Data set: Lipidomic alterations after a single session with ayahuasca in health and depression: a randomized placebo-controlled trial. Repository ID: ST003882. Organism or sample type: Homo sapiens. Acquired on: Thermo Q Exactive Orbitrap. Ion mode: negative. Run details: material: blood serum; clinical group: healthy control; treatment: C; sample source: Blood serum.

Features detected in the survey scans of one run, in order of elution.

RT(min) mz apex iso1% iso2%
9.68 471.261 8.0e4 - -
9.69 137.027 3.6e5 - -
9.69 562.289 1.4e5 - -
9.69 743.295 1.1e5 - -
9.69 275.150 9.8e4 - -
9.69 345.228 9.4e4 - -
9.71 217.014 3.4e5 - -
9.71 204.026 1.3e5 - -
9.71 268.902 1.2e5 - -
9.71 301.202 1.1e5 - -
9.71 294.179 1.1e5 - -
9.71 122.033 9.7e4 - -
9.71 619.325 7.9e4 - -
9.72 377.004 1.0e5 - -
9.72 516.935 1.0e5 - -
9.72 257.240 1.0e5 - -
9.72 301.130 9.6e4 - -
9.72 315.928 9.3e4 - -
9.73 239.129 1.7e5 - -
9.73 157.051 1.5e5 - -
9.73 168.030 1.4e5 - -
9.73 361.012 1.4e5 - -
9.73 490.873 1.3e5 - -
9.73 593.318 1.2e5 - -
9.73 532.982 1.2e5 - -
9.73 358.946 1.1e5 - -
9.73 419.229 1.1e5 - -
9.73 255.124 1.1e5 - -
9.73 163.040 1.0e5 - -
9.73 429.213 9.6e4 - -
9.74 141.022 2.5e5 - -
9.74 271.119 1.4e5 - -
9.74 408.870 1.2e5 - -
9.74 127.076 1.1e5 - -
9.74 116.080 9.8e4 - -
9.75 178.095 1.5e5 - -
9.75 149.061 1.1e5 - -
9.75 313.239 1.0e5 - -
9.75 403.234 9.1e4 - -
9.77 428.915 1.4e5 - -
9.77 248.080 1.3e5 - -
9.77 510.918 1.2e5 - -
9.77 142.012 1.0e5 - -
9.77 415.198 1.0e5 - -
9.77 291.008 8.7e4 - -
9.78 278.001 1.1e5 - -
9.78 287.912 1.1e5 - -
9.78 445.244 1.0e5 - -
9.78 363.043 8.4e4 - -
9.79 168.020 1.8e5 - -
9.79 474.854 1.0e5 - -
9.80 403.197 1.7e5 - -
9.83 169.017 1.3e5 - -
9.83 317.197 1.1e5 - -
9.83 644.358 9.9e4 - -
9.83 245.103 8.1e4 - -
9.84 125.097 1.6e5 - -
9.84 568.353 1.5e5 - -
9.84 361.187 1.1e5 - -
9.84 227.129 1.0e5 - -
9.84 331.176 9.9e4 - -
9.84 621.002 9.7e4 - -
9.85 209.969 1.4e5 - -
9.85 378.059 1.3e5 - -
9.85 197.963 1.1e5 - -
9.85 521.238 1.1e5 - -
9.85 215.165 8.3e4 - -
9.86 778.586 3.9e5 - -
9.86 776.615 3.6e5 - -
9.86 681.301 1.9e5 - -
9.86 249.150 1.2e5 - -
9.86 194.928 1.1e5 - -
9.86 363.203 1.1e5 - -
9.86 516.935 8.8e4 - -
9.88 141.011 2.4e5 - -
9.88 280.974 1.4e5 - -
9.88 407.265 1.4e5 - -
9.88 118.041 1.2e5 - -
9.88 315.181 1.1e5 - -
9.88 148.970 1.1e5 - -
9.88 155.108 1.1e5 - -
9.88 226.145 9.9e4 - -
9.89 217.017 1.6e5 - -
9.89 270.252 1.1e5 - -
9.90 603.306 1.4e5 - -
9.90 408.870 1.4e5 - -
9.90 229.045 1.1e5 - -
9.90 669.258 9.5e4 - -
9.91 371.171 1.3e5 - -
9.91 619.567 1.2e5 - -
9.91 219.999 1.0e5 - -
9.91 159.103 8.8e4 - -
9.92 162.020 1.7e5 - -
9.92 241.145 1.5e5 - -
9.92 407.282 1.1e5 - -
9.94 211.134 2.4e5 - -
9.94 711.304 1.5e5 - -
9.95 355.978 9.1e4 - -
9.96 141.011 2.2e5 - -
9.96 520.242 1.5e5 - -
9.96 343.176 1.3e5 - -
9.96 825.308 9.3e4 - -
9.97 465.335 1.8e5 - -
9.97 369.301 1.8e5 - -
9.97 486.309 1.2e5 - -
9.97 122.033 1.1e5 - -
9.97 659.372 9.5e4 - -
9.97 301.202 9.4e4 - -
9.98 353.343 2.7e5 - -
9.98 653.583 2.4e5 - -
9.98 283.192 1.6e5 - -
9.98 403.234 1.5e5 - -
9.98 333.156 1.2e5 - -
9.98 853.591 8.6e4 - -
10.00 303.145 9.2e4 - -
10.01 298.247 1.0e5 - -
10.03 259.155 1.4e5 - -
10.03 285.207 1.2e5 - -
10.03 149.009 1.1e5 - -
10.04 200.174 1.4e5 - -
10.04 371.208 1.1e5 - -
10.06 550.529 2.5e5 - -
10.06 135.045 2.0e5 - -
10.06 457.999 1.6e5 - -
10.07 509.316 1.8e5 - -
10.07 216.919 1.6e5 - -
10.07 619.568 1.5e5 - -
10.08 407.282 1.4e5 - -
10.08 389.182 1.3e5 - -
10.08 461.240 9.6e4 - -
10.09 637.306 1.5e5 - -
10.09 487.290 1.4e5 - -
10.09 194.989 1.2e5 - -
10.09 724.289 1.0e5 - -
10.10 563.284 2.1e5 - -
10.10 217.108 1.9e5 - -
10.10 562.289 1.5e5 - -
10.12 644.358 1.6e5 - -
10.12 301.166 1.5e5 - -
10.12 241.181 1.2e5 - -
10.12 227.129 1.1e5 - -
10.13 769.316 1.7e5 - -
10.13 301.011 1.4e5 - -
10.13 127.040 1.1e5 - -
10.14 371.171 1.9e5 - -
10.14 280.974 1.8e5 - -
10.14 766.343 1.7e5 - -
10.14 294.889 1.6e5 - -
10.14 819.313 1.5e5 - -
10.14 201.077 1.4e5 - -
10.14 421.300 1.4e5 - -
10.14 469.311 1.3e5 - -
10.15 475.254 1.1e5 - -
10.15 372.887 1.1e5 - -
10.16 561.326 3.3e5 - -
10.16 298.157 1.8e5 - -
10.16 269.013 1.6e5 - -
10.16 209.067 1.4e5 - -
10.16 331.176 1.3e5 - -
10.18 113.061 1.5e5 - -
10.18 375.166 1.4e5 - -
10.18 361.187 1.3e5 - -
10.18 306.026 1.1e5 - -
10.19 744.297 1.3e5 - -
10.20 228.045 3.0e5 - -
10.20 595.276 1.7e5 - -
10.20 216.004 1.6e5 - -
10.20 377.004 1.6e5 - -
10.20 168.030 1.4e5 - -
10.20 215.129 1.3e5 - -
10.21 621.582 2.2e5 - -
10.21 216.917 1.8e5 - -
10.21 363.203 1.4e5 - -
10.21 346.879 1.3e5 - -
10.21 634.330 1.3e5 - -
10.23 354.014 2.0e5 - -
10.23 273.135 2.0e5 - -
10.23 461.240 1.7e5 - -
10.23 407.187 1.6e5 - -
10.24 217.013 3.5e5 - -
10.24 684.598 2.8e5 - -
10.24 299.150 2.0e5 - -
10.24 621.002 1.5e5 - -
10.24 465.264 1.4e5 - -
10.24 112.002 1.3e5 - -
10.25 300.263 1.7e5 - -
10.25 276.931 1.6e5 - -
10.25 327.145 1.1e5 - -
10.26 465.280 3.4e5 - -
10.26 510.356 3.2e5 - -
10.26 415.234 2.0e5 - -
10.26 465.431 1.8e5 - -
10.26 375.203 1.8e5 - -
10.26 567.378 1.7e5 - -
10.26 369.301 1.5e5 - -
10.26 465.352 1.4e5 - -
10.26 471.280 1.3e5 - -
10.27 409.405 2.8e5 - -
10.27 287.045 2.1e5 - -
10.27 194.989 1.8e5 - -
10.27 331.176 1.6e5 - -
10.27 665.610 1.5e5 - -
10.27 417.323 1.5e5 - -
10.27 271.228 1.3e5 - -
10.29 213.026 3.2e5 - -
10.29 364.889 3.1e5 - -
10.29 689.309 2.1e5 - -
10.29 271.119 2.1e5 - -
10.30 550.840 3.4e5 - -
10.30 224.023 2.4e5 - -
10.30 407.283 2.2e5 - -
10.30 257.052 1.7e5 - -
10.30 473.281 1.6e5 - -
10.30 174.993 1.6e5 - -
10.30 686.568 1.5e5 - -
10.30 347.171 1.2e5 - -
10.31 389.077 3.6e5 - -
10.31 200.945 2.8e5 - -
10.31 319.034 2.7e5 - -
10.31 415.887 2.1e5 - -
10.31 325.311 1.8e5 - -
10.32 201.113 2.8e5 - -
10.32 478.986 2.6e5 - -
10.32 314.873 1.9e5 - -
10.32 750.305 1.9e5 - -
10.32 389.290 1.6e5 - -
10.32 465.576 1.4e5 - -
10.32 537.682 1.3e5 - -
10.33 423.421 3.5e5 - -
10.33 396.877 3.4e5 - -
10.33 141.022 3.1e5 - -
10.33 290.883 2.4e5 - -
10.33 253.217 2.3e5 - -
10.33 334.993 2.0e5 - -
10.33 202.997 2.0e5 - -
10.33 257.103 2.0e5 - -
10.33 301.078 1.9e5 - -
10.33 524.983 1.4e5 - -
10.33 127.040 1.4e5 - -
10.34 157.051 1.7e5 - -
10.34 301.166 1.7e5 - -
10.34 545.284 1.7e5 - -
10.36 371.868 2.0e5 - -
10.36 572.823 2.0e5 - -
10.36 378.059 1.9e5 - -
10.37 401.218 2.5e5 - -
10.37 445.244 2.1e5 - -
10.37 389.182 2.0e5 - -
10.37 420.916 1.9e5 - -
10.38 437.025 3.3e5 - -
10.38 437.276 2.6e5 - -
10.38 360.017 2.4e5 - -
10.38 548.315 2.0e5 - -
10.39 294.888 3.7e5 - -
10.39 973.784 3.0e5 - -
10.39 141.012 2.5e5 - -
10.39 300.912 2.3e5 - -
10.39 192.140 2.0e5 - -
10.39 317.197 1.9e5 - -
10.39 537.016 1.8e5 - -
10.39 677.291 1.8e5 - -
10.39 360.879 1.5e5 - -
10.39 174.993 1.5e5 - -
10.40 350.850 3.3e5 - -
10.40 526.332 2.8e5 - -
10.40 403.234 2.0e5 - -
10.40 661.526 1.9e5 - -
10.40 276.932 1.8e5 - -
10.40 224.993 1.5e5 - -
10.42 968.823 3.7e5 79 -
10.42 765.341 3.6e5 - -
10.42 338.914 3.4e5 - -
10.42 537.313 3.3e5 - -
10.42 585.331 2.9e5 - -
10.42 469.311 2.5e5 - -
10.42 547.261 2.4e5 - -
10.42 401.999 2.0e5 - -
10.42 255.961 1.8e5 - -
10.43 480.325 3.8e5 - -
10.43 602.311 2.8e5 - -
10.43 287.912 2.4e5 - -
10.43 377.004 2.2e5 - -
10.43 140.973 2.0e5 - -
10.43 301.078 1.6e5 - -
10.44 235.954 3.1e5 - -
10.44 819.312 2.4e5 - -
10.44 320.997 2.4e5 - -
10.44 224.023 2.2e5 - -
10.44 366.271 1.6e5 - -
10.45 621.207 3.5e5 - -
10.45 684.598 3.0e5 - -
10.45 766.343 2.7e5 - -
10.45 483.002 2.4e5 - -
10.45 297.008 2.3e5 - -
10.45 316.925 2.2e5 - -
10.45 354.926 2.1e5 - -
10.45 369.301 2.1e5 - -
10.46 803.262 3.7e5 - -
10.46 802.265 3.6e5 - -
10.46 314.981 3.4e5 - -
10.46 733.566 3.1e5 - -
10.46 183.033 2.7e5 - -
10.46 770.317 2.0e5 - -
10.46 562.289 1.9e5 - -
10.46 218.963 1.9e5 - -
10.48 312.899 3.7e5 - -
10.48 314.916 3.4e5 - -
10.48 301.011 3.1e5 - -
10.48 567.378 2.5e5 - -
10.48 352.847 1.9e5 - -
10.49 412.951 3.9e5 - -
10.49 556.857 3.4e5 - -
10.49 476.908 2.2e5 - -
10.49 187.098 2.2e5 - -
10.49 417.323 2.0e5 - -
10.49 211.134 1.9e5 - -
10.49 491.874 1.9e5 - -
10.50 373.011 3.0e5 - -
10.50 375.294 2.9e5 - -
10.50 769.316 2.8e5 - -
10.50 548.315 2.0e5 - -
10.51 442.980 3.3e5 - -
10.51 328.959 2.9e5 - -
10.51 101.061 2.3e5 - -
10.52 445.258 3.9e5 - -
10.52 598.351 3.8e5 - -
10.52 661.527 3.1e5 - -
10.52 557.300 2.8e5 - -
10.52 371.171 2.6e5 - -
10.52 632.843 2.4e5 - -
10.52 135.045 1.8e5 - -
10.54 697.327 3.9e5 - -
10.54 563.278 3.6e5 - -
10.54 245.103 3.4e5 - -
10.54 496.891 3.4e5 - -
10.54 472.917 3.3e5 - -
10.54 350.948 3.2e5 - -
10.54 630.342 3.2e5 - -
10.54 156.998 2.8e5 - -
10.54 449.098 2.6e5 - -
10.54 538.306 2.6e5 - -
10.54 330.947 2.6e5 - -
10.54 445.243 2.3e5 - -
10.54 465.352 2.2e5 - -
10.54 475.255 1.9e5 - -
10.55 372.886 3.9e5 - -
10.55 561.453 2.8e5 - -
10.55 471.281 2.6e5 - -
10.55 254.907 2.6e5 - -
10.55 332.884 2.5e5 - -
10.55 839.325 2.3e5 - -
10.55 287.912 2.1e5 - -
10.55 450.881 1.9e5 - -
10.56 334.939 3.6e5 - -
10.56 487.290 2.4e5 - -
10.56 431.229 2.2e5 - -
10.56 178.124 2.1e5 - -
10.56 568.948 2.0e5 - -
10.56 257.103 2.0e5 - -
10.57 336.952 3.9e5 - -
10.57 621.474 3.3e5 - -
10.57 639.265 3.1e5 - -
10.57 334.993 3.1e5 - -
10.57 390.843 2.4e5 - -
10.57 389.181 2.2e5 - -
10.57 840.577 2.2e5 - -
10.58 196.994 3.9e5 - -
10.58 572.877 3.7e5 - -
10.58 224.023 3.2e5 - -
10.58 769.367 3.2e5 - -
10.58 328.885 3.0e5 - -
10.58 689.310 2.7e5 - -
10.58 255.961 2.3e5 - -
10.58 178.943 2.2e5 - -
10.59 592.922 3.4e5 - -
10.59 376.891 3.0e5 - -
10.59 447.334 2.8e5 - -
10.59 507.478 2.5e5 - -
10.59 572.823 2.5e5 - -
10.59 483.002 2.3e5 - -
10.59 420.917 2.2e5 - -
10.61 318.037 3.5e5 - -
10.62 667.317 3.9e5 - -
10.62 693.339 3.7e5 - -
10.62 209.004 3.3e5 - -
10.62 491.246 3.1e5 - -
10.62 457.999 2.8e5 - -
10.62 215.129 2.3e5 - -
10.62 415.887 2.1e5 - -
10.62 317.197 2.0e5 - -
10.62 301.078 2.0e5 - -
10.63 203.991 2.8e5 - -
10.63 418.955 2.8e5 - -
10.63 511.331 2.8e5 - -
10.63 259.119 2.4e5 - -
10.63 727.283 2.3e5 - -
10.63 304.964 2.0e5 - -
10.64 676.292 3.2e5 - -
10.64 689.558 3.2e5 - -
10.64 416.942 3.1e5 - -
